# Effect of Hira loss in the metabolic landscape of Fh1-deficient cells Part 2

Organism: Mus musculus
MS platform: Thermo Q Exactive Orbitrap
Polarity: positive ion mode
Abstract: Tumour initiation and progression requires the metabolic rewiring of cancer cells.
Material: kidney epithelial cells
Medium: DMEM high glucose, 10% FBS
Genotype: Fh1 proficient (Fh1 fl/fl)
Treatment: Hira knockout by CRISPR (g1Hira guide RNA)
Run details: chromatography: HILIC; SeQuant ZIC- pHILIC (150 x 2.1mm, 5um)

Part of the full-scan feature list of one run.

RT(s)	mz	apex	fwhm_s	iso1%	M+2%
74	768.590	1.3e7	15	52	-
74	794.604	9.4e6	14	56	-
74	772.621	9.1e6	15	46	-
74	744.554	6.7e6	15	49	-
74	742.575	6.1e6	15	48	-
74	768.553	5.3e6	14	44	-
74	84.509	4.8e6	14	-	-
74	832.586	4.5e6	13	60	-
74	81.394	4.3e6	6	-	-
74	752.558	4.1e6	13	39	-
74	754.538	4.0e6	14	46	-
74	770.568	3.5e6	15	54	-
74	798.636	3.0e6	16	-	-
74	81.393	2.8e6	5	-	-
74	742.538	2.4e6	15	48	-
74	716.523	2.3e6	16	56	-
74	728.558	2.1e6	15	29	-
74	87.400	2.0e6	15	-	-
74	798.597	1.9e6	14	53	-
74	84.621	1.8e6	15	-	-
74	184.074	1.8e6	14	-	-
74	776.556	1.6e6	12	55	-
74	81.506	1.5e6	18	-	-
74	87.398	1.4e6	13	-	-
74	774.544	1.4e6	12	51	-
74	778.538	1.3e6	13	58	-
74	690.507	1.3e6	14	41	-
75	760.585	1.7e8	16	46	12
75	732.554	1.6e8	16	42	15
75	758.570	1.2e8	16	47	-
75	730.539	4.6e7	15	45	-
75	746.606	3.3e7	16	44	14
75	718.575	2.5e7	16	49	16
75	770.605	1.3e7	16	55	-
75	746.569	9.9e6	16	48	13
75	780.555	7.1e6	15	47	-
75	792.587	6.3e6	14	56	-
75	772.584	6.0e6	18	52	-
75	718.539	5.2e6	18	50	-
75	728.523	3.7e6	15	39	-
